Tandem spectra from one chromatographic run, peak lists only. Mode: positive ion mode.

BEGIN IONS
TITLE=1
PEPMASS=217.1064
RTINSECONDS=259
98.099 19
99.113 2
103.124 2
111.107 6
113.101 10
125.129 4
127.087 2
129.106 4
138.180 10
149.090 8
155.073 48
156.166 14
158.130 6
159.022 2
170.114 3
171.210 3
172.103 10
173.099 46
175.191 5
181.057 3
183.157 3
187.168 19
189.165 13
199.036 100
200.245 6
END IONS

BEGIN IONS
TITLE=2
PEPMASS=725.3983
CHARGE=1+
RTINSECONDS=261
333.396 7
340.050 7
351.358 17
397.259 2
552.492 2
553.966 3
587.333 2
664.588 3
680.583 2
690.320 4
707.235 11
708.479 100
716.657 8
END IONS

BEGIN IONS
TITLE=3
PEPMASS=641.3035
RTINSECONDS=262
267.325 19
284.173 2
340.147 3
346.786 6
359.982 8
391.442 2
408.366 3
418.265 2
456.896 3
465.765 2
469.153 4
470.243 4
499.394 9
503.379 6
513.328 5
513.964 5
515.922 4
542.311 3
553.297 2
556.042 3
558.183 3
583.260 6
585.485 3
589.496 8
590.896 4
598.311 4
609.488 6
611.241 25
619.959 3
621.875 4
623.347 27
624.237 55
624.943 25
630.103 11
632.860 100
633.586 15
END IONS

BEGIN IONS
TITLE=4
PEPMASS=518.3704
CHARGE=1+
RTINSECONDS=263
142.159 34
143.118 100
143.162 13
END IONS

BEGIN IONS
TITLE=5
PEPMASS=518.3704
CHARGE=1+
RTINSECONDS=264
142.180 18
143.127 100
500.753 2
501.375 15
509.927 8
END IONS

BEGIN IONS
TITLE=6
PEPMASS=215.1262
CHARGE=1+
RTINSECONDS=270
82.107 19
97.092 100
111.140 3
112.110 4
115.089 5
116.103 5
117.127 4
121.141 11
123.109 60
135.105 2
137.176 9
138.171 23
139.124 4
140.168 12
141.039 6
145.186 3
153.163 2
155.155 55
157.186 14
159.099 5
161.105 3
165.170 2
169.186 9
179.146 12
181.195 9
182.228 5
187.200 20
194.906 2
197.121 61
198.179 21
END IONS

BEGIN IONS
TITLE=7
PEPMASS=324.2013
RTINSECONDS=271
123.085 7
138.170 15
140.179 16
152.143 26
165.087 18
193.188 15
209.221 8
210.210 8
211.065 16
212.107 8
221.210 7
222.102 7
237.197 10
239.173 11
240.175 9
249.191 8
250.304 8
251.198 10
252.197 9
253.252 21
254.240 18
255.132 90
263.985 19
265.218 14
266.148 19
267.215 27
277.104 9
278.283 18
279.218 8
288.250 10
289.195 36
292.256 13
306.216 100
307.153 50
309.277 9
316.195 21
END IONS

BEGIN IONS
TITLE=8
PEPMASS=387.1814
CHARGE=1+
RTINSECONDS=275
105.070 100
123.042 3
175.016 4
181.084 5
183.063 10
195.099 6
255.121 13
255.157 2
313.162 3
331.131 9
END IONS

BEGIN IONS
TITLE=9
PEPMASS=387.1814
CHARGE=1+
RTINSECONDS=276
97.032 4
105.083 100
109.030 3
119.015 7
123.048 3
126.992 14
137.043 5
145.025 4
171.150 8
181.040 7
183.071 10
195.115 14
197.114 3
203.113 2
233.094 6
245.136 5
253.176 3
255.125 31
263.077 13
265.081 8
281.076 37
313.190 17
327.191 8
331.151 50
357.225 3
369.205 11
370.303 2
END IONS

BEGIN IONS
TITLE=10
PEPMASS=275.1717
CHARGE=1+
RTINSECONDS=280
59.053 100
113.146 2
121.093 2
123.160 3
125.075 2
135.157 3
137.086 3
149.194 5
153.065 19
169.134 3
173.088 3
175.113 4
177.197 3
187.224 3
189.197 2
191.125 4
199.183 3
201.123 5
203.184 3
205.125 4
211.007 2
213.125 2
215.226 10
217.132 13
218.170 2
219.100 64
229.152 9
230.276 3
231.220 4
233.072 11
239.193 9
240.074 13
243.155 2
247.254 7
257.090 63
258.115 71
END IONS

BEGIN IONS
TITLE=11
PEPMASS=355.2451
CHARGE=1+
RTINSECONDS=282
165.085 7
195.084 53
209.093 5
223.198 2
241.144 100
247.229 2
277.184 15
279.165 2
285.127 84
309.206 4
323.240 4
337.236 6
END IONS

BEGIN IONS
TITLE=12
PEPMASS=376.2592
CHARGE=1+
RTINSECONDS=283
209.128 9
275.003 4
292.267 12
293.161 100
294.174 10
302.251 65
303.195 4
341.350 3
358.300 78
359.317 34
END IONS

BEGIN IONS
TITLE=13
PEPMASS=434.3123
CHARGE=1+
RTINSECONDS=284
137.180 2
165.207 2
195.188 2
211.139 3
218.167 4
225.064 2
233.999 2
235.117 5
238.134 3
249.745 4
280.138 3
284.837 8
294.206 3
322.132 2
329.166 5
343.117 2
346.912 2
350.366 5
359.430 6
360.153 2
371.384 4
376.223 100
376.970 4
378.334 2
389.321 7
398.209 2
399.163 4
404.224 8
416.161 26
417.259 22
425.983 18
END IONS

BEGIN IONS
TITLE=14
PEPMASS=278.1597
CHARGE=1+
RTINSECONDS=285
113.126 13
115.151 19
123.102 4
123.893 4
139.176 3
143.061 7
149.109 5
164.190 4
165.133 3
168.197 3
174.145 16
176.206 4
180.058 3
181.198 7
183.228 7
193.016 3
197.047 4
200.199 4
201.237 4
204.180 20
215.231 47
219.227 10
220.236 18
222.129 27
224.259 5
227.269 3
232.250 10
234.209 6
241.179 5
242.245 8
243.201 39
246.263 4
247.313 3
250.233 19
260.145 100
261.258 58
END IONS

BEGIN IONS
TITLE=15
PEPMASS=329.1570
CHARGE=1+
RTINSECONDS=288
122.980 13
124.990 2
136.116 2
137.012 26
138.038 4
139.020 2
155.153 3
165.099 3
175.000 5
177.083 3
181.059 17
183.042 30
195.086 21
197.065 34
211.161 5
237.185 5
239.091 7
250.978 13
252.941 37
255.111 100
269.101 8
271.083 5
293.279 2
297.150 3
299.157 2
310.319 3
311.184 18
312.148 5
END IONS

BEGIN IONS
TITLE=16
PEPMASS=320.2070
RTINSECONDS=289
97.110 8
99.097 6
101.097 4
111.153 3
113.064 28
123.045 10
127.043 13
139.054 10
149.141 2
153.192 2
155.152 4
157.177 3
167.146 5
169.138 8
185.123 35
186.088 5
195.129 4
211.197 3
215.146 2
227.103 10
235.083 14
237.189 3
245.119 16
249.229 5
262.316 3
267.187 9
274.031 6
285.188 45
302.290 36
303.182 100
END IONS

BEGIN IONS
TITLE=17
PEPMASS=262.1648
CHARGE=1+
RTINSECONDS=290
73.069 7
97.080 47
99.128 14
101.115 6
109.094 33
111.050 28
113.145 15
123.111 7
127.042 41
131.082 6
137.173 15
139.021 20
149.169 12
155.199 4
157.158 10
160.964 6
167.213 8
179.133 4
180.188 3
185.162 17
187.921 10
189.049 7
192.157 3
199.217 4
202.233 10
204.187 10
206.166 6
209.116 4
217.103 63
220.247 6
227.062 81
230.181 8
234.243 11
235.223 3
244.134 56
245.060 100
END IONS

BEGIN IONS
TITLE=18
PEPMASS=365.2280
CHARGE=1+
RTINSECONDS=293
93.974 15
97.064 19
114.884 18
123.082 19
127.075 20
140.143 50
149.938 16
156.145 15
185.043 62
189.031 17
189.949 18
193.083 21
203.052 100
209.849 17
226.804 16
233.152 50
249.146 26
255.871 17
266.971 16
295.190 29
307.152 43
320.196 39
347.220 20
347.252 20
348.232 32
END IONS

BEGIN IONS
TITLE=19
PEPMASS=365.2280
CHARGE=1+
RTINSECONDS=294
119.091 4
121.143 5
123.161 4
137.060 8
138.181 3
141.020 4
171.216 5
179.165 4
181.197 4
203.082 8
206.998 3
211.118 4
231.147 5
233.142 7
237.218 8
239.267 6
247.130 3
249.062 4
251.209 12
263.103 10
275.126 3
277.229 7
281.352 3
291.230 10
293.175 6
295.307 19
305.148 29
307.199 20
308.202 5
309.275 4
320.225 36
323.322 7
329.223 8
335.300 7
347.223 100
348.282 53
END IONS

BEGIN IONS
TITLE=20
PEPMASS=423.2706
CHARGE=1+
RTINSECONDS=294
377.263 33
378.266 100
END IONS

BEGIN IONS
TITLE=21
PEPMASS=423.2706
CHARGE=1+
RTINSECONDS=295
293.196 2
347.267 5
349.300 2
363.168 3
365.253 8
376.689 5
377.336 48
378.272 100
378.897 2
391.247 2
405.231 17
406.299 5
END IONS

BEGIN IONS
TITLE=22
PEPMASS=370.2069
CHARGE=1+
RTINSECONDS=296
133.059 9
177.065 21
221.119 7
265.150 22
296.171 3
335.311 2
338.287 2
353.201 100
361.804 3
END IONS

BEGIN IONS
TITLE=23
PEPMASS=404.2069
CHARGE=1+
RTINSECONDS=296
105.090 4
111.850 4
123.042 30
124.045 12
137.057 28
138.060 12
139.073 6
140.143 7
147.066 8
158.891 5
181.084 13
182.087 6
183.063 17
195.100 12
196.102 12
197.079 29
197.116 7
198.082 26
211.095 9
212.098 14
248.149 5
255.121 27
256.124 41
272.117 14
329.164 8
330.161 37
362.062 5
365.340 6
404.204 100
END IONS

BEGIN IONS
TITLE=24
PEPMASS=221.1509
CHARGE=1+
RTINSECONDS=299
99.064 100
119.062 3
127.138 3
133.094 2
137.078 4
145.173 4
149.069 9
151.150 7
159.146 2
161.161 15
163.148 21
165.034 40
171.219 3
177.202 4
179.148 17
185.181 3
189.132 3
203.116 93
END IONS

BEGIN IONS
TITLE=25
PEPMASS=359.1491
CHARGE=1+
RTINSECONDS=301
91.054 42
105.033 3
123.042 4
275.177 3
302.187 100
303.190 49
END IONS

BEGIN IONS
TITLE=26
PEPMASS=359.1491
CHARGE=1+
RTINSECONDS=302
81.096 2
91.042 24
97.068 8
105.110 5
108.982 3
122.985 6
127.013 22
129.144 2
137.053 3
145.049 15
195.152 3
197.119 4
201.050 4
211.145 3
219.064 8
231.055 6
249.057 29
251.073 80
267.074 46
271.083 9
285.186 6
302.172 100
303.214 69
327.125 3
341.171 38
END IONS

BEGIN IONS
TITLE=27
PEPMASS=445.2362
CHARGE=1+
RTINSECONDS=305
123.042 8
137.057 9
138.065 2
139.073 6
140.081 2
151.073 3
153.089 2
179.105 3
181.084 29
183.063 14
193.120 2
195.099 42
197.079 5
197.115 5
209.114 1
235.131 2
237.111 2
237.146 10
239.126 16
253.141 42
255.120 10
255.157 3
295.151 1
297.167 6
311.183 11
313.162 27
313.198 6
325.138 1
327.214 2
329.158 2
353.193 1
355.175 1
371.204 35
385.160 2
385.255 6
445.241 100
END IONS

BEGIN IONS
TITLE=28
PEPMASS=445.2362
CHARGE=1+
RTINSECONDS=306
123.087 8
137.042 16
138.108 3
139.110 4
140.129 5
179.103 3
181.043 33
183.070 10
195.110 83
197.061 8
237.096 17
239.151 18
253.132 71
255.106 14
267.200 3
293.226 3
295.298 6
297.200 8
311.152 33
313.164 50
325.297 3
327.319 4
329.169 6
353.272 6
355.195 5
371.207 100
385.178 27
387.266 5
413.233 4
415.133 12
416.187 3
426.233 3
427.217 14
428.330 6
429.077 12
436.518 3
END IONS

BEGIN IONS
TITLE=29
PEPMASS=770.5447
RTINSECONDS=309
295.675 15
303.289 12
317.075 16
364.187 13
394.712 49
395.413 63
398.260 23
438.267 16
462.354 14
483.448 17
525.390 21
533.535 14
554.421 23
563.437 26
585.470 13
600.427 14
628.829 12
630.019 26
638.357 14
668.222 21
697.690 16
707.438 19
709.570 22
710.483 17
712.466 19
717.609 21
722.360 22
724.485 32
728.688 16
732.008 31
737.698 25
739.140 39
740.415 30
752.631 82
753.604 100
762.135 12
END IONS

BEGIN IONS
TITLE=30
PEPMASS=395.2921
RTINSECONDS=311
94.016 2
123.081 3
138.823 2
140.144 4
143.118 4
177.090 3
195.099 2
195.953 2
209.117 5
210.121 7
221.121 2
233.150 4
263.128 3
276.867 2
279.157 4
293.171 3
307.152 3
307.188 6
309.201 4
310.202 9
311.206 15
321.163 3
325.199 11
330.977 2
335.183 5
337.201 3
349.213 2
350.209 3
377.255 10
378.266 100
END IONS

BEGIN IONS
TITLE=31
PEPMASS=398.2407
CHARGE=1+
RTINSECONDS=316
102.141 5
139.072 5
195.146 4
204.196 5
226.260 6
240.925 5
250.312 5
263.173 5
269.838 4
284.288 7
295.177 9
296.110 5
297.239 32
307.290 3
308.204 4
309.176 9
311.228 6
313.693 4
322.309 4
324.279 7
334.327 4
335.190 5
338.363 19
340.179 4
351.315 37
352.415 15
353.280 5
356.256 5
362.990 21
366.292 17
367.337 5
368.333 12
371.115 4
380.211 100
381.235 58
389.855 5
END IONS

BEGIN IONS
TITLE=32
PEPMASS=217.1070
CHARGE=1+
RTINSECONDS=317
101.060 2
111.044 19
127.075 1
129.055 3
147.081 2
155.070 58
161.060 7
161.096 4
173.081 48
175.112 4
189.055 2
189.091 10
189.128 3
199.097 7
217.110 100
END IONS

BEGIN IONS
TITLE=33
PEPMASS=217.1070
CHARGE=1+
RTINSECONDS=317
111.071 11
129.060 8
149.099 2
155.069 72
157.170 2
159.203 3
161.162 4
173.052 100
175.173 7
189.213 9
199.067 86
200.121 4
END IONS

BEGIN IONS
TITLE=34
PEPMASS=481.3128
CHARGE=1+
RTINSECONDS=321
123.035 19
137.098 7
139.075 6
141.130 7
155.100 5
157.001 33
180.959 16
197.197 6
215.088 13
237.209 5
251.006 8
291.206 7
293.122 9
295.312 8
335.298 9
347.200 5
349.225 6
353.256 11
368.437 7
369.169 51
371.274 5
387.180 77
393.338 8
394.392 10
404.674 13
405.334 100
407.394 9
421.239 12
422.203 8
423.304 68
436.414 5
446.281 7
449.281 12
463.223 59
464.256 89
472.465 10
END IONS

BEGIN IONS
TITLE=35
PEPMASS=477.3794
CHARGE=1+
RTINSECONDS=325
102.088 100
197.087 2
209.110 4
255.162 3
269.149 3
271.132 3
329.210 3
376.262 19
377.318 11
378.345 2
403.171 7
417.305 3
419.318 2
421.174 2
459.266 11
460.278 8
468.254 2
END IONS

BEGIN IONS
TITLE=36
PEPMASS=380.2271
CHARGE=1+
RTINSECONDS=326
137.854 26
179.090 26
201.191 31
222.991 27
296.158 49
303.184 33
335.216 100
335.897 27
362.244 35
END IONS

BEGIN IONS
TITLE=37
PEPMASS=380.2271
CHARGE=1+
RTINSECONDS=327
99.129 8
111.139 5
115.152 8
121.163 8
123.121 31
139.085 5
141.172 6
155.197 5
201.197 5
207.223 6
240.289 7
268.193 7
275.157 6
276.216 6
278.088 8
279.251 7
292.236 7
293.146 6
294.204 7
296.179 20
303.168 7
306.300 7
317.030 5
321.251 8
322.295 9
323.374 7
334.409 17
335.324 25
337.275 5
344.301 8
345.274 20
348.286 13
361.292 6
362.274 100
363.160 67
365.402 6
END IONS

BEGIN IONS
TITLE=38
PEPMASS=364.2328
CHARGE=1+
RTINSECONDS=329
101.079 3
113.109 13
115.041 4
123.128 9
137.080 4
143.172 4
169.158 5
185.059 3
195.104 4
203.065 3
252.225 3
268.246 5
275.293 3
276.296 3
280.186 7
290.206 9
292.214 9
294.182 3
295.243 4
301.136 5
303.177 3
304.229 11
306.293 11
307.272 6
308.168 13
317.174 3
318.218 5
319.190 12
328.275 5
329.176 6
332.118 9
336.259 4
345.359 5
346.259 100
347.221 33
349.318 3
END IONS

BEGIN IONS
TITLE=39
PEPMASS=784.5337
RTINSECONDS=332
208.048 6
361.194 4
376.316 9
393.281 19
398.253 7
408.329 9
409.316 100
412.326 5
423.292 5
459.269 9
483.540 4
577.615 6
578.668 8
581.496 4
592.271 5
599.695 15
643.861 7
652.985 4
665.455 7
666.504 4
672.517 5
696.357 4
697.743 6
701.210 5
711.507 5
721.392 7
726.330 4
747.930 4
748.595 11
749.573 15
754.396 11
755.317 10
756.301 11
758.558 10
766.760 25
767.646 65
END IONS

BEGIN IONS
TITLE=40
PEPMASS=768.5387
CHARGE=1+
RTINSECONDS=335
239.152 2
292.360 7
374.285 4
375.211 3
376.386 18
377.327 6
392.319 50
393.360 100
396.849 2
460.327 4
508.715 3
548.420 2
607.661 3
628.053 6
682.883 3
715.673 4
726.670 3
729.663 5
733.490 3
742.548 5
750.715 15
751.662 38
END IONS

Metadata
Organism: Homo sapiens
MS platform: LTQ Orbitrap Velos
Study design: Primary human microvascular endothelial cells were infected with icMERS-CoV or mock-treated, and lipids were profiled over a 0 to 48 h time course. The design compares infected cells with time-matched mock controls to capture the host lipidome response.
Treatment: mock infection
Extract: MPLEx chloroform phase (lipids)
Method: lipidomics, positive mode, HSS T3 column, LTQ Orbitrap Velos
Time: 24 h
Material: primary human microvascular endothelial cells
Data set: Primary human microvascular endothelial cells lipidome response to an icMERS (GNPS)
